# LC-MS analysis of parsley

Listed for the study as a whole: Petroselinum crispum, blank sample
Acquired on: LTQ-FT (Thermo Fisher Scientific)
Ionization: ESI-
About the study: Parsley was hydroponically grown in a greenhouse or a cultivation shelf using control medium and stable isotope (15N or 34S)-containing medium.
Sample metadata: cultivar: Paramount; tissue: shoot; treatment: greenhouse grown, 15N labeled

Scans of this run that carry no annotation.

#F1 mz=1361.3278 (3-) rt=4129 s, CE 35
1209.1288 64
1278.9668 77
1311.2273 46
1331.7086 100

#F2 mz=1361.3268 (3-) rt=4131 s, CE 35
581.5434 100
595.9399 47
1315.0094 83
1317.5044 75
1324.0027 63
1324.7948 41

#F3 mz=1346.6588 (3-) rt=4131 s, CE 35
1296.7043 5
1306.7667 16
1311.4987 16
1315.3470 4
1316.7352 38
1321.4364 100
1325.5894 10
1331.3956 15

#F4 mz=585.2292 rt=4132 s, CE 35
241.2493 6
287.2392 16
541.2624 100

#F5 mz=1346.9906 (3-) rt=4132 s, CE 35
1296.9668 5
1306.9337 20
1311.6868 22
1315.7632 8
1317.0391 27
1321.1873 14
1321.8010 100
1325.3325 7
1326.2742 17
1331.6943 18

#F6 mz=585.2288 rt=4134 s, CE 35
241.1209 8
287.2446 22
497.0231 7
541.2820 100

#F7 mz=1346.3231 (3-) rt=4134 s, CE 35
1296.6121 5
1306.6458 14
1310.4387 5
1311.2349 21
1315.5278 9
1316.6106 23
1321.1738 100
1325.3210 17
1326.0405 6
1331.0514 14

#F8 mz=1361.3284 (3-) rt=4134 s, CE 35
1029.1700 67
1158.3372 55
1289.9150 96
1332.4559 33
1334.6218 73
1338.8372 100

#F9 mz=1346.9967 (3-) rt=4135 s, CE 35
1296.8031 4
1306.9363 12
1311.5503 21
1315.5428 7
1317.0229 22
1321.7046 100
1326.0249 22
1331.7427 19

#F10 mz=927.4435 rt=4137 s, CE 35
281.2277 14
299.3200 15
369.0444 4
517.1594 35
535.5029 9
667.6919 4
795.5256 10
821.3371 45
839.3643 100
865.1014 13
883.2326 36
909.2463 75
909.9211 7

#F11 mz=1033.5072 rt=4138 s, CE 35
308.0512 7
309.0652 100
545.0285 5
574.1935 5
665.3437 11
666.3500 12
702.2346 5
703.4509 22
901.1038 9
903.2618 29
953.5227 7
957.1765 5
981.7524 11
989.3942 19
997.2063 5
1015.1278 51
1016.1575 5

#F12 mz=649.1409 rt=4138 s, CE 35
295.1630 7
397.2906 6
399.2468 5
403.2105 10
443.0720 10
487.2185 8
526.3373 5
531.3857 8
543.0664 10
555.6491 6
576.5197 5
586.5037 5
604.3196 39
604.9894 5
606.2267 100
613.9052 5
614.5167 5
618.5280 17
632.4952 15

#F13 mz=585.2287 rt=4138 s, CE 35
241.1371 7
287.2305 8
541.1839 100

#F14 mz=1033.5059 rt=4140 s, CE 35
309.0930 100
702.0598 10
703.0786 14
869.2721 4
880.2584 4
881.4727 5
903.8646 6
937.5378 4
952.4001 5
971.3918 7
973.6039 4
988.0594 9
1015.1985 64

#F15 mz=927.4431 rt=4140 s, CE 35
281.1743 9
299.1495 19
325.1642 6
499.2173 4
517.2941 43
535.1944 7
561.2647 7
649.0632 7
667.4765 10
711.7134 7
777.3535 6
795.4642 13
807.5819 7
813.0854 4
821.3050 41
839.3976 100
865.6093 6
883.2770 30
909.3546 94

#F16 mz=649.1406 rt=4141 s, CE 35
306.2752 8
307.2447 7
320.9708 5
397.0168 10
398.2508 5
415.3077 9
419.1998 4
473.3967 5
503.4624 10
518.0336 5
583.5414 4
588.3158 14
590.2346 10
604.1768 19
605.5638 31
606.1740 100
612.8184 4
614.3705 18
631.1932 6

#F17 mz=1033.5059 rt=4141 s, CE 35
308.2145 18
309.2158 100
310.0904 15
353.9344 14
392.9995 12
503.3294 17
587.2908 6
667.1533 9
703.8098 12
704.5629 29
902.3147 37
947.6766 9
948.6876 14
954.6504 10
990.0876 14
990.8584 9
1004.0540 14
1016.2546 40

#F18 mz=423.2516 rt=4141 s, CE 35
255.1993 100

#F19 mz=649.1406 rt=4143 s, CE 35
397.1581 9
605.2096 100

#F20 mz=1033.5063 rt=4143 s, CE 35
308.0877 6
309.0377 100
658.0649 5
667.3850 5
703.7543 7
722.9601 6
867.6946 8
943.1182 5
946.7854 5
957.4656 4
971.4716 25
987.4436 7
989.4609 18
997.3818 5
1015.5824 24
1017.2061 5

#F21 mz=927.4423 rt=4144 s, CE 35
277.1281 5
281.1270 17
299.1758 33
413.3779 7
517.2317 30
601.9915 5
623.1701 5
649.3284 10
659.2033 5
711.6177 4
734.1218 8
765.4597 6
795.4489 9
821.3873 63
839.4149 100
865.6237 6
883.4774 22
909.3962 67

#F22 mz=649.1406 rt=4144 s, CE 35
251.2363 6
313.9852 5
397.2056 69
398.0958 8
415.1339 43
416.0138 8
459.1840 5
479.5247 5
529.0357 4
603.6129 15
604.7395 20
605.4155 17
606.2351 100
614.2821 8
633.4949 7

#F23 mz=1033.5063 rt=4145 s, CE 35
290.9520 11
309.1459 100
310.0775 65
500.3155 19
667.2594 13
724.7367 14
743.7358 21
868.6797 6
944.4266 14
945.6338 9
954.7881 11
959.9263 11
972.5701 42
987.6038 23
1016.2235 44

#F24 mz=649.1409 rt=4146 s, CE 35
397.1555 32
415.1259 17
605.1976 100
612.2852 5

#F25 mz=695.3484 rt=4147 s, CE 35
397.2983 11
415.2888 9
431.1278 9
433.3983 10
558.2386 7
565.0971 4
567.0595 4
574.1248 4
587.8645 5
631.0252 62
649.1517 100
651.0618 24
656.3817 5
677.2381 11

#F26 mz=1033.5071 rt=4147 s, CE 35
291.1287 24
309.0922 80
310.1695 43
616.8839 9
689.2039 5
703.5331 19
810.4270 8
859.7638 23
896.3998 9
946.5366 12
949.5675 11
958.2499 19
972.2717 13
989.7921 6
990.5146 15
1014.8329 17
1016.4609 100

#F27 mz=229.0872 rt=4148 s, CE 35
173.9876 100
211.1571 5

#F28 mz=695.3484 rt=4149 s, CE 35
279.3184 7
397.2375 5
415.4646 6
438.3939 4
579.1693 5
597.3304 4
630.9887 61
649.1989 100
651.3132 11
677.2393 8

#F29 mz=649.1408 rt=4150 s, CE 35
397.2491 39
415.2726 19
605.1774 100

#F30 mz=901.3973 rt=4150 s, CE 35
735.4056 10
823.3345 100
867.2360 10

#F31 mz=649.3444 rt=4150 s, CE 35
397.2104 39
415.2253 21
605.2239 100

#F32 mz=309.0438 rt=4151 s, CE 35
229.1906 100

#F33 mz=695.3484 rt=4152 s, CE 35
397.2284 7
630.9454 23
649.2057 100
651.0657 9
677.2591 4

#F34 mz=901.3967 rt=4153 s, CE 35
735.3080 12
823.2748 100
867.3542 12

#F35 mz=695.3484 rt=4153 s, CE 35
277.3446 8
398.2203 4
415.2816 21
416.4097 5
433.2955 7
517.1152 8
610.2955 6
631.1530 6
632.0526 9
650.1666 100
679.5405 5

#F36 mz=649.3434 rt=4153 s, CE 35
397.2045 63
415.2486 23
605.1929 100

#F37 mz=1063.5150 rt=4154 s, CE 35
309.1470 66
314.9114 6
487.3043 8
634.7422 7
750.2151 5
769.6874 7
787.1995 5
897.6282 11
913.6851 5
933.3993 14
978.9637 10
983.1683 11
1001.3978 75
1008.6896 10
1009.6035 12
1019.5569 9
1027.0784 26
1045.2063 100

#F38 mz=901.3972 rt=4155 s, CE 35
735.3281 15
822.8194 11
823.4221 100
867.4009 14

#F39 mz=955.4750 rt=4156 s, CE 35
309.1859 11
327.1895 46
353.1086 6
527.2052 4
545.2808 18
563.2339 10
677.3993 5
695.1582 8
823.4923 9
849.4126 79
867.3877 100
893.5474 11
911.4156 22
937.3667 94

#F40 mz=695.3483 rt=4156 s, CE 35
279.2610 21
280.0993 5
397.2371 5
400.1488 4
401.9017 5
415.2446 11
564.1281 5
624.3307 4
631.3812 5
631.9883 7
650.2505 100
652.4380 6
673.7635 4
677.9409 10
